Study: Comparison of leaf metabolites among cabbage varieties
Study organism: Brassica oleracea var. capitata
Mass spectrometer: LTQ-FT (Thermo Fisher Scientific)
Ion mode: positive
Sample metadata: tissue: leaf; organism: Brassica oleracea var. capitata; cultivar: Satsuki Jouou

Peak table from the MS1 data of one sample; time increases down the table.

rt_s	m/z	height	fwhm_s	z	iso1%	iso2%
2342	611.264	5.7e3	25	-	-	-
2344	327.271	9.9e3	10	-	-	-
2346	381.035	3.6e4	10	-	-	-
2346	595.472	1.2e4	27	-	-	-
2346	545.943	1.1e4	37	-	-	-
2346	343.266	1.0e4	51	-	-	-
2346	267.236	9.3e3	16	-	-	-
2348	540.603	1.7e4	24	3	66	-
2348	223.617	1.3e4	23	-	-	-
2348	597.487	7.6e3	29	-	-	-
2348	666.506	6.5e3	16	-	-	-
2350	540.593	1.4e4	31	3	73	-
2352	810.956	9.3e3	45	-	-	-
2354	843.453	8.0e3	12	-	-	-
2354	559.341	5.8e3	16	-	-	-
2358	710.473	8.7e3	16	-	-	-
2358	725.475	8.1e3	31	-	-	-
2358	1139.565	7.5e3	17	-	-	-
2358	376.021	7.2e3	18	-	-	-
2360	309.997	2.1e4	76	-	-	-
2360	810.938	1.6e4	71	-	-	-
2360	640.286	1.1e4	43	-	-	-
2360	223.620	1.1e4	35	-	-	-
2360	520.322	9.1e3	8	-	-	-
2361	359.261	9.7e3	20	-	-	-
2361	307.994	5.2e3	16	-	-	-
2364	449.266	2.5e4	23	-	-	-
2364	378.018	9.8e3	54	-	-	-
2364	707.481	8.7e3	22	-	-	-
2364	447.250	6.3e3	18	-	-	-
2364	376.051	5.8e3	14	-	-	-
2366	266.232	4.3e4	62	1	19	-
2366	327.271	1.1e4	31	-	-	-
2366	835.518	1.1e4	47	-	-	-
2366	1125.604	6.7e3	22	-	-	-
2366	381.041	5.5e3	18	-	-	-
2368	308.000	2.3e4	29	-	-	-
2368	315.093	1.4e4	85	-	-	-
2369	223.616	1.5e4	10	-	-	-
2369	666.506	7.3e3	16	-	-	-
2371	812.420	1.1e4	23	-	-	-
2373	381.035	3.7e4	24	-	-	-
2373	376.021	1.0e4	48	-	-	-
2373	628.195	9.7e3	37	-	-	-
2375	382.029	3.2e4	10	-	-	-
2375	852.561	1.4e4	138	-	-	-
2375	376.287	1.0e4	87	-	-	-
2375	609.315	1.0e4	21	-	-	-
2377	657.265	1.1e4	12	-	-	-
2377	835.490	6.9e3	16	-	-	-
2379	249.206	1.8e4	33	-	-	-
2379	495.114	1.7e4	43	-	-	-
2379	1124.722	1.3e4	38	-	-	-
2379	609.237	9.2e3	58	-	-	-
2379	345.282	8.7e3	16	-	-	-
2381	540.604	1.4e4	10	-	-	-
2381	1134.746	9.9e3	25	-	-	-
2383	726.495	1.1e4	17	-	-	-
2383	1119.763	7.7e3	16	-	-	-
2383	223.620	6.9e3	16	-	-	-
2385	629.381	1.8e4	56	-	-	-
2385	541.616	1.5e4	31	-	-	-
2387	694.452	1.3e4	50	-	-	-
2389	235.185	8.2e3	63	-	-	-
2389	725.475	7.4e3	17	-	-	-
2391	463.130	1.8e4	41	-	-	-
2391	728.366	1.4e4	104	-	-	-
2391	712.491	1.2e4	54	-	-	-
2393	253.086	3.2e4	25	-	-	-
2393	641.270	1.8e4	116	-	-	-
2393	780.555	1.5e4	36	-	-	-
2393	493.117	1.2e4	81	-	-	-
2393	696.468	1.1e4	44	-	-	-
2393	391.284	9.9e3	31	-	-	-
2393	469.339	9.4e3	92	-	-	-
2393	239.212	8.8e3	11	-	-	-
2395	249.206	1.7e4	19	-	-	-
2395	480.156	1.2e4	42	-	-	-
2396	382.029	2.3e4	23	-	-	-
2396	223.617	1.5e4	31	-	-	-
2396	709.447	1.2e4	19	-	-	-
2396	811.440	9.1e3	17	-	-	-
2396	812.411	9.0e3	25	-	-	-
2398	611.287	4.6e4	457	-	-	-
2398	836.536	1.8e4	32	-	-	-
2398	1101.617	1.7e4	42	1	66	-
2398	727.510	1.4e4	11	-	-	-
2398	343.266	1.2e4	21	-	-	-
2398	381.027	1.1e4	23	-	-	-
2398	1120.653	7.5e3	34	-	-	-
2400	541.281	4.2e4	131	-	-	-
2400	339.345	2.8e4	54	-	-	-
2400	1119.794	9.0e3	7	-	-	-
2400	1125.613	7.6e3	19	-	-	-
2402	341.250	1.2e4	43	-	-	-
2402	345.282	9.7e3	61	-	-	-
2404	540.622	8.6e3	56	-	-	-
2406	308.000	3.0e4	34	-	-	-
2408	597.486	1.2e4	26	-	-	-
2408	235.174	1.2e4	53	-	-	-
